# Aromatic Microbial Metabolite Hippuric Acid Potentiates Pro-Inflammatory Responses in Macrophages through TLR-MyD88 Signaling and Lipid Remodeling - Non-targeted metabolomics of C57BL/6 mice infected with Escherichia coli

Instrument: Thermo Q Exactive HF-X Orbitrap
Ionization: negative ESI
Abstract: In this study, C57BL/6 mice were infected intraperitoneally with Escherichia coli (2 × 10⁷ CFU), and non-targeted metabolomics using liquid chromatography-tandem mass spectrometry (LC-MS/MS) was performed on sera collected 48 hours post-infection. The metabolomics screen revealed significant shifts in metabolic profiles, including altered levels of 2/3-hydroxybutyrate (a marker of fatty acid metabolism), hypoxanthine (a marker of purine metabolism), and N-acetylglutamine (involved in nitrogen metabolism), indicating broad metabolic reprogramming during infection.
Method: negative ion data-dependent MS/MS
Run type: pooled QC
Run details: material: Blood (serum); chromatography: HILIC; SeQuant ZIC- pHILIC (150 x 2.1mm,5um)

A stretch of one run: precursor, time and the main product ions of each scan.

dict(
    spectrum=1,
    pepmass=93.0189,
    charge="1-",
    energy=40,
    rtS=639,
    mzs=[65.0396, 74.9908, 76.9877, 73.0115],
    intensities=[1.000, 0.743, 0.539, 0.425]
)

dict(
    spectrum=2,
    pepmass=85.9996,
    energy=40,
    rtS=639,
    mzs=[85.9995, 52.2638, 52.8143, 51.4157],
    intensities=[1.000, 0.076, 0.075, 0.067]
)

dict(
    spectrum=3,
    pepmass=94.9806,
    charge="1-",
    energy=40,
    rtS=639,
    mzs=[77.9696, 78.9593, 57.5854],
    intensities=[1.000, 0.074, 0.030]
)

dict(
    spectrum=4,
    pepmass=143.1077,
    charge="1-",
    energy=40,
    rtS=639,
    mzs=[99.9258, 138.3148, 131.9981, 52.6893, 88.4675, 141.5607, 52.5296, 55.6874],
    intensities=[1.000, 0.386, 0.349, 0.346, 0.341, 0.339, 0.318, 0.298]
)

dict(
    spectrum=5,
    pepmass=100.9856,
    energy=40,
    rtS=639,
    mzs=[56.9956, 73.0293, 86.0797],
    intensities=[1.000, 0.917, 0.526]
)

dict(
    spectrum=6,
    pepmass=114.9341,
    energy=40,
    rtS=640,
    mzs=[114.9341, 97.9315, 74.9432, 67.9310],
    intensities=[1.000, 0.272, 0.042, 0.034]
)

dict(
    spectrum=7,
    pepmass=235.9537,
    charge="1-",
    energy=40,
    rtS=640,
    mzs=[61.9883, 221.1506, 78.9592, 110.9886, 115.0036, 203.9062, 220.1466, 127.8904],
    intensities=[1.000, 0.526, 0.097, 0.050, 0.049, 0.047, 0.045, 0.041]
)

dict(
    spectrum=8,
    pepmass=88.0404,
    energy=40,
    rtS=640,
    mzs=[88.0405, 86.0792],
    intensities=[1.000, 0.171]
)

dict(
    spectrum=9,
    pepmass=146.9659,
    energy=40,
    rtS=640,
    mzs=[64.7157, 61.9882, 54.5429],
    intensities=[1.000, 0.925, 0.844]
)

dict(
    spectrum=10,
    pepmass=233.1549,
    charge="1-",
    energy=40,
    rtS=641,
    mzs=[233.1550, 78.9590, 96.9692, 214.9146, 115.9203, 165.0632, 108.9936, 63.0515],
    intensities=[1.000, 0.121, 0.077, 0.056, 0.030, 0.023, 0.020, 0.018]
)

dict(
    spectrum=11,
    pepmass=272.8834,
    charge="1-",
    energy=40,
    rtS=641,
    mzs=[116.9285, 272.8835, 254.8726, 78.9590, 236.8623],
    intensities=[1.000, 0.339, 0.040, 0.035, 0.034]
)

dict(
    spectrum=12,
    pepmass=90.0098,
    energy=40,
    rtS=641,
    mzs=[90.0098, 56.9225],
    intensities=[1.000, 0.006]
)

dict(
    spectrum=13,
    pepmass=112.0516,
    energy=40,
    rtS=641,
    mzs=[112.0512, 103.2430, 101.6330, 51.2786],
    intensities=[1.000, 0.185, 0.157, 0.157]
)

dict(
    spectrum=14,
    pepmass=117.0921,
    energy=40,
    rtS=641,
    mzs=[99.9258],
    intensities=[1.000]
)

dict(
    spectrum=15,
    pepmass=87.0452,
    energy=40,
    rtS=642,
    mzs=[87.0451, 78.9590, 50.6905, 52.8074, 50.7121],
    intensities=[1.000, 0.309, 0.030, 0.030, 0.028]
)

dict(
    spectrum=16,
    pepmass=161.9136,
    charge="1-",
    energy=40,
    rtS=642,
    mzs=[115.9207, 161.9138],
    intensities=[1.000, 0.170]
)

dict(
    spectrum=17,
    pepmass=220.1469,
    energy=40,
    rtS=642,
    mzs=[220.1472, 205.1235, 148.0527, 78.9591, 55.0442, 55.0388, 55.0364, 144.8216, 93.0347, 107.1424],
    intensities=[1.000, 0.252, 0.063, 0.042, 0.012, 0.011, 0.010, 0.009, 0.007, 0.007]
)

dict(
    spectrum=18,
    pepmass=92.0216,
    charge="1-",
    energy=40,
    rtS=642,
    mzs=[75.9902, 74.9907, 75.9942, 92.0215, 60.9666, 59.9671, 60.9702],
    intensities=[1.000, 0.237, 0.128, 0.119, 0.111, 0.105, 0.063]
)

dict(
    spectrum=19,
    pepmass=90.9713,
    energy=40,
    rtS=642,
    mzs=[74.9907, 59.9671],
    intensities=[1.000, 0.060]
)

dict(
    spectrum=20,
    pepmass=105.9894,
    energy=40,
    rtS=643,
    mzs=[59.9963, 78.9591, 105.9893, 69.0949],
    intensities=[1.000, 0.155, 0.068, 0.044]
)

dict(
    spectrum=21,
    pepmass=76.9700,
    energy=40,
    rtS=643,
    mzs=[76.9700, 59.9672, 59.9852],
    intensities=[1.000, 0.027, 0.015]
)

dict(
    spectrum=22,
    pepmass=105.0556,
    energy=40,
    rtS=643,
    mzs=[59.0135, 63.8086],
    intensities=[1.000, 0.732]
)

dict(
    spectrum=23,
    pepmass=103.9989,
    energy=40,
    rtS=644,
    mzs=[60.0088, 64.1615, 92.0942, 50.7199],
    intensities=[1.000, 0.651, 0.521, 0.502]
)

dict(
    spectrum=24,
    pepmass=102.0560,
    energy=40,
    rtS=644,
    mzs=[102.0563, 73.0291],
    intensities=[1.000, 0.695]
)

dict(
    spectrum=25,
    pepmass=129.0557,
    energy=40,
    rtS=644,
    mzs=[78.7409, 103.0608, 82.6210],
    intensities=[1.000, 0.893, 0.793]
)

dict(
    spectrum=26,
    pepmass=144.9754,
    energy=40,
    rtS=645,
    mzs=[107.9313, 90.9445, 134.0434, 54.0515],
    intensities=[1.000, 0.901, 0.848, 0.750]
)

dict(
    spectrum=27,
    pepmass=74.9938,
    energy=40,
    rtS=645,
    mzs=[59.9671, 74.9900, 74.9944, 73.0295, 72.1208, 70.2573],
    intensities=[1.000, 0.838, 0.246, 0.044, 0.027, 0.026]
)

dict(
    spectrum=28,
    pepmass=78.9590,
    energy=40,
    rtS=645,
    mzs=[78.9590, 78.9188],
    intensities=[1.000, 0.014]
)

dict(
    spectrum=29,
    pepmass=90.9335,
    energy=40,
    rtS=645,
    mzs=[74.9907, 90.9335, 59.9671],
    intensities=[1.000, 0.089, 0.056]
)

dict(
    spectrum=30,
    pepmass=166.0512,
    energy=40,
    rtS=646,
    mzs=[166.0542, 79.9573, 80.9651, 136.0532, 150.0092, 68.9955],
    intensities=[1.000, 0.565, 0.041, 0.036, 0.028, 0.013]
)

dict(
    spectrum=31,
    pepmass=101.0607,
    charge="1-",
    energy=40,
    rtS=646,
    mzs=[73.0293, 61.0209],
    intensities=[1.000, 0.431]
)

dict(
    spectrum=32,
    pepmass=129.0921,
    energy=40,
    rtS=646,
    mzs=[129.0924, 52.4592, 67.6099],
    intensities=[1.000, 0.105, 0.092]
)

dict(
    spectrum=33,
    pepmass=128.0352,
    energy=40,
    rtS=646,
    mzs=[128.0353, 121.0224, 106.7978, 120.3183, 54.8731],
    intensities=[1.000, 0.441, 0.384, 0.364, 0.357]
)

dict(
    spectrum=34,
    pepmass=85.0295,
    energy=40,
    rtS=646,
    mzs=[85.0294, 60.8630],
    intensities=[1.000, 0.209]
)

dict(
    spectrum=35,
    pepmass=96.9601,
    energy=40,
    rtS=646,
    mzs=[78.9590, 96.9602],
    intensities=[1.000, 0.062]
)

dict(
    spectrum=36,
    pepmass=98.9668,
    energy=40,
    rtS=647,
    mzs=[80.9632, 57.0345, 78.9592],
    intensities=[1.000, 0.410, 0.399]
)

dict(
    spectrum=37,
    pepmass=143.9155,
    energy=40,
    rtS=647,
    mzs=[99.9257, 69.9347, 58.0005],
    intensities=[1.000, 0.166, 0.159]
)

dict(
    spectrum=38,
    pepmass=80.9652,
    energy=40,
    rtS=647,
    mzs=[80.9653, 78.9590, 62.9641],
    intensities=[1.000, 0.931, 0.071]
)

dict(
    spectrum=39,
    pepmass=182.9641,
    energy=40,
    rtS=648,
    mzs=[90.9235, 153.0064, 78.9590, 123.0086, 112.9853, 54.0736, 95.0137, 85.0285],
    intensities=[1.000, 0.327, 0.287, 0.207, 0.139, 0.134, 0.119, 0.106]
)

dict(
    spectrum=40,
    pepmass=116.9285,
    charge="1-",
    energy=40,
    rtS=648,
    mzs=[100.9258, 71.4496, 91.1266, 68.5172, 87.2645, 56.9617],
    intensities=[1.000, 0.029, 0.029, 0.027, 0.025, 0.024]
)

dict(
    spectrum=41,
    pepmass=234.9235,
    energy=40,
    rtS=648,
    mzs=[220.1470, 234.9238, 78.9590, 216.9108, 190.8487, 205.1228, 156.9350, 178.1009, 148.0533, 208.8598],
    intensities=[1.000, 0.612, 0.177, 0.153, 0.100, 0.099, 0.054, 0.044, 0.025, 0.021]
)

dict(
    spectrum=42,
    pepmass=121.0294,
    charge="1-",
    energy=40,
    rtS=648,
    mzs=[94.0299, 87.9931, 77.5747, 93.2039, 71.8643],
    intensities=[1.000, 0.461, 0.455, 0.454, 0.414]
)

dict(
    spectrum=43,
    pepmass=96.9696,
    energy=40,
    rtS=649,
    mzs=[78.9590, 96.9697],
    intensities=[1.000, 0.133]
)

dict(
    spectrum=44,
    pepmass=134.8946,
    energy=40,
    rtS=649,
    mzs=[134.8945, 75.0088, 107.0502, 90.9338, 54.9933],
    intensities=[1.000, 0.057, 0.047, 0.043, 0.034]
)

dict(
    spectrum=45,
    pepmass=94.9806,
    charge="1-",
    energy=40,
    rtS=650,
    mzs=[77.9695, 78.9586, 65.4166, 61.6960, 57.9744, 60.7542],
    intensities=[1.000, 0.032, 0.028, 0.028, 0.027, 0.027]
)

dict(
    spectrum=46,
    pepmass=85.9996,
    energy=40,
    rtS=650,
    mzs=[85.9995, 56.1345, 62.3484],
    intensities=[1.000, 0.058, 0.057]
)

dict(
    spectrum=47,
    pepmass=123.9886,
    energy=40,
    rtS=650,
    mzs=[94.0294, 85.4994],
    intensities=[1.000, 0.699]
)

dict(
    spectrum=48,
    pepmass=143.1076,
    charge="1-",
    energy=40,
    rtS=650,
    mzs=[99.9258, 80.7036, 139.3138, 80.7426, 109.6454, 55.0307, 135.3852],
    intensities=[1.000, 0.213, 0.204, 0.198, 0.195, 0.192, 0.186]
)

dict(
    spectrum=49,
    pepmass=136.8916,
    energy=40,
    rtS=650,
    mzs=[136.8916, 78.9590, 64.9512],
    intensities=[1.000, 0.400, 0.089]
)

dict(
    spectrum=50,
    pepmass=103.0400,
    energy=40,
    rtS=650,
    mzs=[56.9454, 59.9386, 64.0429, 51.0772, 52.9427, 69.0032, 56.0354, 52.9264, 96.0549, 76.1076],
    intensities=[1.000, 0.977, 0.972, 0.917, 0.910, 0.906, 0.899, 0.896, 0.886, 0.885]
)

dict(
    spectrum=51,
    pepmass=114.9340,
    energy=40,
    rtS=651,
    mzs=[114.9339, 97.9311, 55.7707, 56.6157, 70.2290, 52.2769],
    intensities=[1.000, 0.327, 0.047, 0.046, 0.046, 0.043]
)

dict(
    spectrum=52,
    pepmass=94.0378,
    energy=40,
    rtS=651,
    mzs=[94.0378, 76.9700, 66.0347, 66.0428],
    intensities=[1.000, 0.139, 0.076, 0.038]
)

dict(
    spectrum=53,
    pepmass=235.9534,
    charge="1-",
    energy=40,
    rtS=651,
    mzs=[61.9882, 221.1509, 115.0037, 78.9590, 217.9126, 206.1275, 191.8502, 162.1152],
    intensities=[1.000, 0.492, 0.084, 0.077, 0.060, 0.060, 0.055, 0.040]
)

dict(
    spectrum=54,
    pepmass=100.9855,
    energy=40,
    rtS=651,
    mzs=[62.4722],
    intensities=[1.000]
)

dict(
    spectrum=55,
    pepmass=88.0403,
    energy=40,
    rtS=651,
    mzs=[88.0404, 50.9043],
    intensities=[1.000, 0.280]
)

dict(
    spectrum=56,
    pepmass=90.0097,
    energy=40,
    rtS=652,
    mzs=[90.0097],
    intensities=[1.000]
)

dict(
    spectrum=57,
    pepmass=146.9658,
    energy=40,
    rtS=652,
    mzs=[89.5827, 106.6702, 109.4495],
    intensities=[1.000, 0.954, 0.932]
)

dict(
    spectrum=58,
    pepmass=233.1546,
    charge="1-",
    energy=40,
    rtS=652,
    mzs=[233.1547, 78.9587, 214.9140, 126.9505, 99.9907],
    intensities=[1.000, 0.082, 0.065, 0.023, 0.021]
)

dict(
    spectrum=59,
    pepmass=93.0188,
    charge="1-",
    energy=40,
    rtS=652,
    mzs=[65.0396, 74.9906, 76.9877, 73.0114],
    intensities=[1.000, 0.853, 0.581, 0.443]
)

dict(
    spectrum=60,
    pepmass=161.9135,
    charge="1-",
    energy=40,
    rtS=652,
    mzs=[115.9206, 161.9137],
    intensities=[1.000, 0.160]
)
